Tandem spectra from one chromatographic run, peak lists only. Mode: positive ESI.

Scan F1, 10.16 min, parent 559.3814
- Strong (50-100%): 559.3833
- Medium (10-50%): 557.3694 557.4495
- Weak (0-10%): 158.1231 198.2117 458.2786 515.3221 520.2609 523.3453 556.3228

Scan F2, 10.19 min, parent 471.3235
- Strong (50-100%): 471.3285
- Weak (0-10%): 96.0876 169.0526 203.1872 288.1351 341.2764 401.0009 409.1898 428.9689 469.3820

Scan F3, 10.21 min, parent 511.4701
- Strong (50-100%): 265.2501
- Medium (10-50%): 83.0837 95.0837 116.0653 167.1460 171.1312 175.9538 422.4028 493.4907 509.2804

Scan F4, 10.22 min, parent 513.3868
- Strong (50-100%): 229.2150 513.3841
- Medium (10-50%): 119.0100 130.0822 149.1292 213.1811 265.2518 355.1798 510.4011 511.2603

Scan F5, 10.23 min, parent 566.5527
- Strong (50-100%): 548.5422 566.5537
- Medium (10-50%): 266.2842 284.2939 285.2979 549.5427
- Weak (0-10%): 281.2977 282.2811 530.5290 563.3535

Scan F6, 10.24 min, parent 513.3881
- Strong (50-100%): 513.3870
- Medium (10-50%): 89.0607 95.0901 102.0548 256.2656 265.2528 489.8109
- Weak (0-10%): 211.2301 265.1639 465.3969

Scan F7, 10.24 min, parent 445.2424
- Strong (50-100%): 445.2433
- Medium (10-50%): 399.2349 443.3321
- Weak (0-10%): 131.0451 135.1175 146.9087 176.0459 187.0397 343.1963 400.2403

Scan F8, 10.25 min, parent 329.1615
- Strong (50-100%): 80.9497 281.9002 283.1510 305.9661
- Medium (10-50%): 163.0933 184.9008 193.8716 225.1131 241.0730 282.2553

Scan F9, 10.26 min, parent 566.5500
- Strong (50-100%): 548.5377 566.5540
- Medium (10-50%): 83.0848 266.2826 283.2887 284.2953 285.3127 310.3088 547.5438 549.5429

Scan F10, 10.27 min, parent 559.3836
- Strong (50-100%): 559.3792
- Medium (10-50%): 87.0425 515.3150 557.3683 557.4640
- Weak (0-10%): 136.0392 151.1149 377.7674 419.2471 457.2864

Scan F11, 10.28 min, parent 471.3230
- Strong (50-100%): 471.3298
- Weak (0-10%): 132.1087 212.2382 264.8586 283.1632 290.1755 311.1752 367.2928 469.3235 469.3450

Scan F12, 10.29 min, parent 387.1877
- Strong (50-100%): 341.1869 385.2595 385.2917
- Medium (10-50%): 119.0325 170.0910 246.9922 296.3294 341.1140 372.2454 384.2870

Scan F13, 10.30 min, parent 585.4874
- Strong (50-100%): 585.4813
- Medium (10-50%): 582.3777 582.8738 583.4014 583.8716
- Weak (0-10%): 282.2772 485.3170 514.9840 515.3092 541.4633

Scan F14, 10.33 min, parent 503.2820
- Strong (50-100%): 503.2831
- Weak (0-10%): 115.0768 195.1200 225.1166 353.2299 357.8779 399.2382 432.2817 457.2829 501.3490

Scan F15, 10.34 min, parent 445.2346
- Strong (50-100%): 443.2981 443.3396
- Medium (10-50%): 248.0773 354.6683 386.9738 390.1931 390.7138 399.2392 427.2613 437.9718

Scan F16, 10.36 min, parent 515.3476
- Strong (50-100%): 515.3491
- Weak (0-10%): 122.9313 171.0331 204.1112 275.2817 283.2611 309.8175 396.2788 462.1288 512.4935

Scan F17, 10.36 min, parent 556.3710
- Strong (50-100%): 203.1261 536.5355 553.8455 554.4209 556.3677
- Medium (10-50%): 218.0887 372.1038 525.2809 553.3303 553.3735

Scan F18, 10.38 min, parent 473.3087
- Strong (50-100%): 471.3289
- Medium (10-50%): 473.3065
- Weak (0-10%): 98.9861 151.0765 167.0127 229.0658 268.2629 406.3357 435.3683 470.4444

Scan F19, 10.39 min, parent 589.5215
- Strong (50-100%): 587.5444
- Medium (10-50%): 165.1693 209.1533 229.1925 243.2188 289.2510 307.2624 586.5000 587.4074 587.5905

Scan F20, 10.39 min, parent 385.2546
- Strong (50-100%): 383.2786 385.2562
- Medium (10-50%): 112.0817 338.2888 338.3564 341.1898
- Weak (0-10%): 80.9476 133.0869 324.1350 383.2342

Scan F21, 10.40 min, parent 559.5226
- Strong (50-100%): 559.5168
- Weak (0-10%): 119.0846 177.1140 207.0949 264.2536 283.2614 427.2694 457.2668 515.3247 557.3667

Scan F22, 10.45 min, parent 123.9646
- Strong (50-100%): 123.9645
- Medium (10-50%): 116.0205

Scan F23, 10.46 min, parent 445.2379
- Strong (50-100%): 445.2438
- Medium (10-50%): 443.3008 443.3395
- Weak (0-10%): 195.9241 211.1180 212.0815 341.1961 353.1887 360.2063 399.2374

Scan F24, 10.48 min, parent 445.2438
- Strong (50-100%): 445.2458
- Medium (10-50%): 341.1956 399.2378 443.2955 443.3425
- Weak (0-10%): 160.9835 315.8453 359.0099 390.2075 398.8806

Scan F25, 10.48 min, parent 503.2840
- Strong (50-100%): 503.2836
- Medium (10-50%): 457.2722 458.2751 501.3343
- Weak (0-10%): 134.9974 181.1179 323.2656 432.3095 437.1917 456.4044

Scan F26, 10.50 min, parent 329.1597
- Strong (50-100%): 329.1558
- Weak (0-10%): 85.0979 127.0814 190.8983 214.9635 235.8989 265.8929 283.1530 293.2101 327.1540

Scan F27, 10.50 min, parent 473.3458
- Strong (50-100%): 471.3297
- Weak (0-10%): 98.9692 130.9993 203.1779 238.9539 312.3202 362.1992 419.2383 445.1447 470.4263

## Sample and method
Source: Homo sapiens
Mass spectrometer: maXis impact HD
This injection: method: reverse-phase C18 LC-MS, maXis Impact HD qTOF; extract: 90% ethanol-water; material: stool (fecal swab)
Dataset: American Gut Phase 1 - Metabolomics
Accession: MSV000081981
